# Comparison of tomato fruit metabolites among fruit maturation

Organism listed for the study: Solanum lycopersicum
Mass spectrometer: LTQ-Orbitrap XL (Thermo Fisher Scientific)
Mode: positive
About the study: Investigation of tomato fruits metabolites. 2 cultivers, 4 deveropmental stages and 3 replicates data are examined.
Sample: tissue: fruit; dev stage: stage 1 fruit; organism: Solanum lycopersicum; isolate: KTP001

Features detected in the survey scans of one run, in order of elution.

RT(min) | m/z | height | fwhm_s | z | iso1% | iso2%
6.85 | 422.202 | 2.7e5 | 25 | 1 | 16 | -
6.85 | 225.112 | 1.3e5 | 27 | - | - | -
6.85 | 318.155 | 5.6e4 | 21 | - | - | -
6.85 | 327.090 | 5.1e4 | 23 | - | - | -
6.85 | 234.134 | 5.1e4 | 14 | - | - | -
6.91 | 136.062 | 5.3e4 | 12 | - | - | -
6.94 | 578.117 | 3.7e4 | 28 | - | - | -
6.94 | 130.159 | 3.5e4 | 43 | - | - | -
7.00 | 199.284 | 6.0e4 | 25 | - | - | -
7.03 | 577.942 | 3.7e4 | 13 | - | - | -
7.03 | 235.177 | 3.5e4 | 11 | - | - | -
7.09 | 180.102 | 6.3e4 | 14 | - | - | -
7.12 | 325.092 | 5.9e4 | 23 | - | - | -
7.12 | 127.075 | 3.9e4 | 74 | - | - | -
7.12 | 578.327 | 3.9e4 | 16 | - | - | -
7.12 | 578.263 | 3.5e4 | 29 | - | - | -
7.15 | 199.289 | 6.1e4 | 10 | - | - | -
7.15 | 327.065 | 6.0e4 | 10 | - | - | -
7.17 | 578.179 | 3.5e4 | 39 | - | - | -
7.20 | 578.051 | 3.3e4 | 51 | - | - | -
7.29 | 327.074 | 4.7e4 | 14 | - | - | -
7.29 | 292.212 | 4.3e4 | 19 | - | - | -
7.29 | 195.085 | 3.7e4 | 84 | - | - | -
7.29 | 578.309 | 3.4e4 | 16 | - | - | -
7.32 | 139.039 | 3.8e4 | 21 | - | - | -
7.35 | 309.144 | 1.0e5 | 21 | - | - | -
7.35 | 577.866 | 3.4e4 | 14 | - | - | -
7.41 | 346.132 | 1.1e5 | 18 | 1 | 18 | -
7.41 | 577.855 | 3.7e4 | 9 | - | - | -
7.44 | 235.184 | 3.7e4 | 44 | - | - | -
7.47 | 181.050 | 5.5e4 | 16 | - | - | -
7.50 | 278.106 | 3.9e4 | 16 | - | - | -
7.53 | 327.068 | 6.2e4 | 28 | - | - | -
7.53 | 578.117 | 4.7e4 | 12 | - | - | -
7.53 | 217.155 | 4.0e4 | 10 | - | - | -
7.56 | 199.292 | 7.1e4 | 9 | - | - | -
7.56 | 578.269 | 4.5e4 | 10 | - | - | -
7.56 | 401.114 | 4.0e4 | 16 | - | - | -
7.59 | 295.129 | 1.8e5 | 17 | 1 | 14 | -
7.59 | 248.113 | 4.5e4 | 19 | - | - | -
7.61 | 199.290 | 6.8e4 | 14 | - | - | -
7.61 | 327.078 | 5.7e4 | 15 | - | - | -
7.64 | 631.198 | 2.1e5 | 14 | 1 | 27 | -
7.64 | 469.145 | 9.9e4 | 12 | - | - | -
7.64 | 578.001 | 4.2e4 | 22 | - | - | -
7.64 | 282.155 | 4.1e4 | 13 | - | - | -
7.67 | 577.981 | 3.8e4 | 8 | - | - | -
7.70 | 199.291 | 6.7e4 | 38 | - | - | -
7.73 | 145.050 | 2.5e5 | 9 | - | - | -
7.73 | 578.064 | 4.2e4 | 19 | - | - | -
7.73 | 295.139 | 4.1e4 | 12 | - | - | -
7.78 | 279.137 | 4.8e4 | 17 | - | - | -
7.81 | 199.294 | 6.2e4 | 11 | - | - | -
7.81 | 149.074 | 4.8e4 | 11 | - | - | -
7.81 | 327.088 | 4.2e4 | 21 | - | - | -
7.81 | 578.181 | 3.5e4 | 18 | - | - | -
7.81 | 129.055 | 3.4e4 | 72 | - | - | -
7.81 | 578.097 | 3.3e4 | 29 | - | - | -
7.84 | 578.107 | 3.9e4 | 16 | - | - | -
7.90 | 405.175 | 7.1e4 | 21 | - | - | -
7.90 | 323.160 | 5.4e4 | 16 | - | - | -
7.93 | 235.144 | 6.3e4 | 15 | - | - | -
7.93 | 327.070 | 5.2e4 | 11 | - | - | -
7.93 | 578.276 | 4.2e4 | 23 | - | - | -
7.93 | 578.353 | 4.0e4 | 18 | - | - | -
7.96 | 391.284 | 2.0e5 | 2052 | - | - | -
7.96 | 292.212 | 7.7e4 | 29 | - | - | -
7.99 | 196.091 | 3.7e4 | 87 | - | - | -
8.03 | 578.236 | 3.7e4 | 13 | - | - | -
8.06 | 578.268 | 3.3e4 | 7 | - | - | -
8.09 | 312.165 | 6.7e4 | 15 | - | - | -
8.09 | 295.139 | 5.6e4 | 17 | - | - | -
8.15 | 127.039 | 2.4e5 | 58 | - | - | -
8.15 | 578.115 | 3.4e4 | 26 | - | - | -
8.18 | 181.050 | 6.2e4 | 15 | - | - | -
8.18 | 197.117 | 4.4e4 | 69 | - | - | -
8.21 | 531.318 | 1.4e5 | 11 | 1 | 25 | -
8.21 | 257.649 | 6.8e4 | 13 | 2 | 30 | -
8.21 | 327.063 | 5.0e4 | 13 | - | - | -
8.21 | 343.102 | 4.3e4 | 22 | - | - | -
8.21 | 578.313 | 3.8e4 | 19 | - | - | -
8.21 | 163.039 | 3.6e4 | 21 | - | - | -
8.27 | 199.293 | 7.4e4 | 26 | - | - | -
8.34 | 325.092 | 4.5e4 | 24 | - | - | -
8.37 | 503.146 | 3.6e4 | 15 | 1 | 52 | -
8.40 | 362.145 | 6.8e4 | 15 | - | - | -
8.40 | 312.192 | 3.5e4 | 13 | - | - | -
8.43 | 325.113 | 4.4e4 | 15 | - | - | -
8.46 | 225.112 | 1.5e5 | 19 | 1 | 12 | -
8.46 | 342.176 | 1.4e5 | 15 | 1 | 11 | -
8.46 | 163.097 | 1.4e5 | 15 | - | - | -
8.46 | 325.149 | 1.3e5 | 13 | 1 | 12 | -
8.46 | 207.102 | 1.2e5 | 17 | - | - | -
8.46 | 405.175 | 9.4e4 | 17 | 1 | 21 | -
8.46 | 271.118 | 4.7e4 | 17 | - | - | -
8.46 | 117.091 | 4.7e4 | 15 | - | - | -
8.46 | 578.139 | 3.4e4 | 39 | - | - | -
8.49 | 422.202 | 5.0e4 | 17 | - | - | -
8.49 | 271.096 | 3.5e4 | 15 | - | - | -
8.53 | 387.165 | 7.8e4 | 19 | 1 | 21 | -
8.53 | 578.106 | 3.6e4 | 17 | - | - | -
8.53 | 578.153 | 3.3e4 | 13 | - | - | -
8.59 | 327.088 | 5.7e4 | 20 | - | - | -
8.62 | 199.295 | 5.8e4 | 9 | - | - | -
8.62 | 578.356 | 3.3e4 | 13 | - | - | -
8.68 | 179.070 | 4.5e4 | 27 | - | - | -
8.70 | 460.265 | 1.2e5 | 13 | - | - | -
8.70 | 211.163 | 7.8e4 | 13 | - | - | -
8.70 | 199.288 | 6.5e4 | 15 | - | - | -
8.76 | 145.050 | 2.6e5 | 70 | - | - | -
8.76 | 372.165 | 8.7e4 | 18 | - | - | -
8.76 | 183.031 | 8.0e4 | 16 | - | - | -
8.76 | 274.201 | 6.2e4 | 17 | - | - | -
8.76 | 327.079 | 5.7e4 | 15 | - | - | -
8.76 | 344.144 | 5.2e4 | 18 | - | - | -
8.76 | 306.118 | 4.3e4 | 16 | - | - | -
8.76 | 788.334 | 4.2e4 | 11 | 1 | 41 | -
8.76 | 577.972 | 4.1e4 | 16 | - | - | -
8.76 | 190.043 | 3.3e4 | 27 | - | - | -
8.79 | 344.124 | 5.3e4 | 11 | - | - | -
8.79 | 247.133 | 5.3e4 | 15 | - | - | -
8.79 | 577.923 | 4.6e4 | 17 | 3 | 59 | -
8.79 | 381.027 | 4.5e4 | 15 | - | - | -
8.79 | 365.063 | 4.0e4 | 18 | - | - | -
8.79 | 578.022 | 3.7e4 | 34 | - | - | -
8.79 | 397.071 | 3.5e4 | 16 | - | - | -
8.81 | 190.057 | 3.3e4 | 48 | - | - | -
8.84 | 180.087 | 1.6e5 | 16 | - | - | -
8.84 | 349.089 | 8.6e4 | 16 | 1 | 17 | -
8.84 | 182.081 | 6.9e4 | 20 | - | - | -
8.84 | 327.107 | 5.4e4 | 16 | - | - | -
8.84 | 245.138 | 4.9e4 | 53 | - | - | -
8.84 | 190.065 | 4.3e4 | 38 | - | - | -
8.84 | 578.129 | 4.0e4 | 12 | - | - | -
8.84 | 190.055 | 3.9e4 | 22 | - | - | -
8.84 | 190.062 | 3.6e4 | 46 | - | - | -
8.84 | 190.071 | 3.5e4 | 58 | - | - | -
8.87 | 309.097 | 1.8e5 | 18 | 1 | 19 | -
8.87 | 199.294 | 7.3e4 | 13 | - | - | -
8.87 | 578.203 | 5.0e4 | 7 | - | - | -
8.87 | 190.052 | 3.6e4 | 48 | - | - | -
8.87 | 578.053 | 3.4e4 | 10 | - | - | -
8.87 | 190.048 | 3.3e4 | 44 | - | - | -
8.87 | 370.150 | 3.3e4 | 15 | - | - | -
8.90 | 298.212 | 1.7e5 | 12 | 1 | 11 | -
8.90 | 360.165 | 3.8e4 | 15 | - | - | -
8.92 | 360.129 | 9.7e4 | 17 | 1 | 16 | -
8.92 | 163.075 | 8.6e4 | 17 | - | - | -
8.92 | 327.092 | 6.2e4 | 12 | - | - | -
8.92 | 578.006 | 3.5e4 | 22 | - | - | -
8.98 | 169.086 | 1.4e5 | 992 | 1 | 11 | -
9.01 | 193.122 | 4.3e4 | 16 | - | - | -
9.04 | 403.196 | 8.9e4 | 14 | 1 | 13 | -
9.04 | 352.160 | 3.9e4 | 18 | - | - | -
9.04 | 241.143 | 3.7e4 | 26 | - | - | -
9.07 | 223.133 | 6.9e4 | 14 | - | - | -
9.07 | 185.117 | 4.2e4 | 20 | - | - | -
9.07 | 374.145 | 3.6e4 | 18 | - | - | -
9.10 | 199.295 | 6.9e4 | 28 | - | - | -
9.10 | 327.081 | 5.1e4 | 14 | - | - | -
9.13 | 145.050 | 2.5e5 | 15 | - | - | -
9.13 | 254.102 | 3.9e4 | 42 | - | - | -
9.16 | 167.070 | 5.7e4 | 15 | - | - | -
9.16 | 199.298 | 5.6e4 | 9 | - | - | -
9.16 | 578.172 | 3.9e4 | 19 | - | - | -
9.19 | 450.197 | 1.1e5 | 11 | 1 | 18 | -
9.19 | 325.113 | 5.2e4 | 13 | - | - | -
9.19 | 598.234 | 3.9e4 | 17 | - | - | -
9.22 | 127.039 | 2.4e5 | 80 | - | - | -
9.22 | 153.127 | 9.6e4 | 26 | - | - | -
9.22 | 171.138 | 5.9e4 | 22 | - | - | -
9.22 | 327.070 | 5.7e4 | 15 | - | - | -
9.22 | 118.086 | 5.7e4 | 215 | - | - | -
9.22 | 351.201 | 3.8e4 | 9 | - | - | -
9.25 | 276.180 | 7.1e4 | 19 | - | - | -
9.29 | 438.233 | 6.4e4 | 15 | - | - | -
9.32 | 578.020 | 4.0e4 | 22 | - | - | -
9.32 | 578.127 | 3.7e4 | 15 | - | - | -
9.32 | 257.186 | 3.3e4 | 17 | - | - | -
9.35 | 475.192 | 8.3e4 | 17 | 1 | 25 | -
9.38 | 274.165 | 5.0e4 | 51 | - | - | -
9.41 | 343.102 | 7.4e4 | 16 | 1 | 15 | -
9.41 | 327.090 | 5.5e4 | 9 | - | - | -
9.41 | 360.129 | 4.2e4 | 14 | - | - | -
9.41 | 578.137 | 4.1e4 | 15 | - | - | -
9.41 | 577.997 | 3.4e4 | 9 | - | - | -
9.44 | 181.050 | 2.2e5 | 14 | 1 | 7 | -
9.44 | 163.039 | 9.2e4 | 15 | - | - | -
9.44 | 325.092 | 5.4e4 | 16 | - | - | -
9.44 | 235.184 | 4.8e4 | 19 | - | - | -
9.44 | 235.175 | 4.1e4 | 34 | - | - | -
9.44 | 531.171 | 4.0e4 | 11 | - | - | -
9.47 | 194.081 | 2.5e5 | 614 | - | - | -
9.47 | 413.141 | 9.7e4 | 14 | - | - | -
9.50 | 177.055 | 6.5e4 | 14 | - | - | -
9.50 | 281.099 | 4.7e4 | 14 | - | - | -
9.53 | 316.212 | 4.1e4 | 22 | - | - | -
9.53 | 578.321 | 3.8e4 | 21 | - | - | -
9.53 | 265.159 | 3.7e4 | 10 | - | - | -
9.56 | 398.202 | 1.0e5 | 12 | 1 | 21 | -
